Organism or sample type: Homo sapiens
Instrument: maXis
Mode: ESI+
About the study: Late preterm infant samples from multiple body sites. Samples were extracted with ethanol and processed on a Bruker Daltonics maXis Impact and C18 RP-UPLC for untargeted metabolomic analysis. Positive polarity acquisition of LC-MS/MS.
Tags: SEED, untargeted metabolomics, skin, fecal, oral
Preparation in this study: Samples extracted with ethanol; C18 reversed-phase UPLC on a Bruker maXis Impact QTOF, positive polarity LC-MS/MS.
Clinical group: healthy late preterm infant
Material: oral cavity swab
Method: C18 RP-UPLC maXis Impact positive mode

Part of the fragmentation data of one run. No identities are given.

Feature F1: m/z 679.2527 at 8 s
{"masses": [365.1357, 337.1042, 366.1384, 338.1084],
 "heights": [999, 501, 194, 102]}

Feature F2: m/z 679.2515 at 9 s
{"masses": [365.1363, 337.1044, 366.1402, 338.1088],
 "heights": [999, 527, 205, 96]}

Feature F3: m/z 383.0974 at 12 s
{"masses": [149.0596, 105.0340, 250.9382, 234.9608, 355.1026, 383.0957, 232.9284, 225.0614, 199.0451, 150.0639, 214.9168, 253.0561, 181.0352, 158.9284, 207.0522, 216.9508, 227.0582],
 "heights": [999, 286, 187, 153, 131, 122, 117, 111, 111, 104, 104, 58, 52, 48, 44, 43, 40]}

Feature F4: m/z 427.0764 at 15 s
{"masses": [365.1041, 279.0388, 261.0287, 366.1106, 112.8972, 219.0169, 297.0475, 201.0055, 177.0076, 189.0075, 243.0184, 158.9978, 237.0273, 161.0137, 98.9755, 182.9948, 321.0495, 195.0171, 307.0329, 367.1045, 262.0306, 280.0408, 170.9955, 114.8937, 207.9734, 203.0514, 82.9460, 238.0300, 203.0186, 142.9996, 255.0405, 116.9883, 278.9915],
 "heights": [999, 888, 345, 305, 263, 241, 233, 196, 181, 168, 165, 145, 118, 113, 106, 105, 102, 92, 92, 87, 84, 83, 74, 72, 67, 57, 56, 47, 47, 46, 46, 42, 41]}

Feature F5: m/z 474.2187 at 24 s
{"masses": [132.1020, 86.0979, 163.0609, 159.0275, 279.0419, 365.1106, 145.0493, 132.0770, 261.1138, 233.0756, 337.1060, 130.0516],
 "heights": [999, 377, 100, 84, 83, 64, 61, 57, 47, 45, 43, 41]}

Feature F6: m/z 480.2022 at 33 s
{"masses": [120.0807, 166.0863, 149.0601, 121.0851, 167.0907, 337.1029, 372.1101, 105.0370, 168.0930],
 "heights": [999, 854, 111, 77, 63, 62, 49, 47, 40]}

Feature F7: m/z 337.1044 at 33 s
{"masses": [337.1040, 105.0352, 120.0804, 166.0857, 149.0606, 151.0692, 150.0622, 139.0860, 169.0896],
 "heights": [999, 149, 139, 117, 56, 55, 47, 45, 43]}

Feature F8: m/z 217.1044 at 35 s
{"masses": [217.1039, 215.1285, 116.0689, 215.0230, 173.1079, 72.0830, 197.0092, 70.0663, 132.1007, 105.0372, 111.0453, 121.0653, 179.0009, 158.0624],
 "heights": [999, 323, 162, 84, 75, 74, 65, 55, 54, 53, 49, 45, 44, 37]}

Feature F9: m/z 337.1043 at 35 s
{"masses": [337.1049, 149.0596, 150.0636, 105.0351, 120.0806],
 "heights": [999, 114, 84, 74, 67]}

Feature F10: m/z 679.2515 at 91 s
{"masses": [365.1368, 337.1050, 366.1389, 338.1077],
 "heights": [999, 457, 217, 97]}

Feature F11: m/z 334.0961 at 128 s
{"masses": [149.0600, 105.0343, 150.0635],
 "heights": [999, 264, 106]}

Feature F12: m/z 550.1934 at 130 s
{"masses": [303.0871, 337.1048, 338.1077, 304.0910, 233.0790, 151.0402, 339.1098],
 "heights": [999, 863, 260, 174, 90, 81, 41]}
